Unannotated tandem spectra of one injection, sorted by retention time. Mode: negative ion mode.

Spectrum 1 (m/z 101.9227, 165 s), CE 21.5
MZ,Int.
99.9243,100
101.9226,28

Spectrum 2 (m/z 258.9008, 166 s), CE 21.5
MZ,Int.
69.9824,9
99.9241,5
200.8582,100
213.9108,4

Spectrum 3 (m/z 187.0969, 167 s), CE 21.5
MZ,Int.
97.9298,15
98.9376,13
99.9243,12
113.9250,39
115.9193,11
116.9271,7
125.0958,36
142.9275,7
159.8931,9
187.0967,100

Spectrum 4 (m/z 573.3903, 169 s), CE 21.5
MZ,Int.
57.0422,6
288.2925,30
513.3690,100

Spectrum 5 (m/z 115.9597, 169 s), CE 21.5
MZ,Int.
99.9243,100
115.9604,7

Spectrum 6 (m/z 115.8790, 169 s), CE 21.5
MZ,Int.
99.9243,100
115.8789,8

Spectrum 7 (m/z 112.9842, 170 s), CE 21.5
MZ,Int.
68.9942,100
112.9842,10

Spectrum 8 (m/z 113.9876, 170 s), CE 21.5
MZ,Int.
68.9943,100
69.9976,92
70.9332,45
93.8624,8
97.9300,54
98.8730,7
113.9877,20

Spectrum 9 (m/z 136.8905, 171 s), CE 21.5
MZ,Int.
61.9436,5
75.0824,4
76.8898,4
93.0330,11
136.8905,100

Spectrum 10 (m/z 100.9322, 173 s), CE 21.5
MZ,Int.
99.9244,43
100.9245,66
100.9321,100
100.9589,1
100.9663,1
101.0229,1

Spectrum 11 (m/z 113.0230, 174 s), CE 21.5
MZ,Int.
68.9942,100

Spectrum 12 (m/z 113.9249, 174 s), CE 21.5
MZ,Int.
61.9883,2
68.9943,22
69.9976,18
97.9298,11
113.9249,100

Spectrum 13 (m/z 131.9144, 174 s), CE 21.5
MZ,Int.
70.0940,10
99.9243,22
100.9320,5
115.9193,100

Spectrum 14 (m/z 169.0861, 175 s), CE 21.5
MZ,Int.
97.9997,8
125.0591,8
125.0959,100
169.0859,32

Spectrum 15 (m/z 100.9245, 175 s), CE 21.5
MZ,Int.
69.0009,24
83.9295,1
100.9245,100

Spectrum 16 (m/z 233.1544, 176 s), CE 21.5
MZ,Int.
84.9072,1
85.9006,1
158.8355,1
233.1543,100

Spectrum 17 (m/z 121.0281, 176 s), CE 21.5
MZ,Int.
102.9870,3
106.8607,3
121.0282,100

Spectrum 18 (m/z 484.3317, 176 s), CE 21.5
MZ,Int.
126.0265,5
196.0374,11
287.2859,100
484.3307,98

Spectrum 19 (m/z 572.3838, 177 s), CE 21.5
MZ,Int.
56.9301,6
287.2869,29
288.2907,5
512.3627,100
513.3696,29

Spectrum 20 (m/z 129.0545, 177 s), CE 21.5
MZ,Int.
56.3136,20
71.1540,27
71.1563,23
71.1618,100
71.1652,45
99.9242,56
106.0521,25
122.7630,26
129.0536,30

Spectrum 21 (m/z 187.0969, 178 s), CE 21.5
MZ,Int.
97.9299,11
98.9376,11
99.9243,12
113.9249,38
115.9197,9
116.9271,7
125.0957,37
142.9274,12
159.8928,8
187.0968,100

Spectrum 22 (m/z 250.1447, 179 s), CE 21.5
MZ,Int.
53.7416,3
55.0003,4
59.9863,4
71.1596,7
71.1637,13
93.3614,4
100.1759,4
250.1445,100

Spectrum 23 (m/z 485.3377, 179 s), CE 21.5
MZ,Int.
53.9275,6
196.0373,9
288.2926,100
485.3379,99

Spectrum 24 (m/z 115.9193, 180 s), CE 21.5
MZ,Int.
68.9929,8
99.9243,10
115.9193,100

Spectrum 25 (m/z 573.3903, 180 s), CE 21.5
MZ,Int.
57.0422,6
288.2926,33
513.3690,100

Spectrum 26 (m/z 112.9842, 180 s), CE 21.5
MZ,Int.
68.9942,100
112.9842,10

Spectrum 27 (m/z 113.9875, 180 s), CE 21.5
MZ,Int.
62.8898,7
68.9942,100
69.9976,89
96.9428,6
97.9299,46
113.9875,18

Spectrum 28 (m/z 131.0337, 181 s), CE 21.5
MZ,Int.
70.9838,35
87.0437,21
99.9244,100
101.8758,8
113.9250,91
131.0334,15

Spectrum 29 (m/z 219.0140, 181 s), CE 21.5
MZ,Int.
219.1304,1
219.1749,100
219.2186,1
219.2798,1

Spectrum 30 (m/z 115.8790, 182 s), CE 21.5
MZ,Int.
99.9243,100
115.8804,7

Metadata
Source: Solanum lycopersicum
Instrument: Thermo Q Exactive Plus Orbitrap
Method: C30 reversed phase, negative mode
Strain: Moneymaker
Material: roots
Extract: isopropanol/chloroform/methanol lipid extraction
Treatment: hypoxia (48 h waterlogging)
Title: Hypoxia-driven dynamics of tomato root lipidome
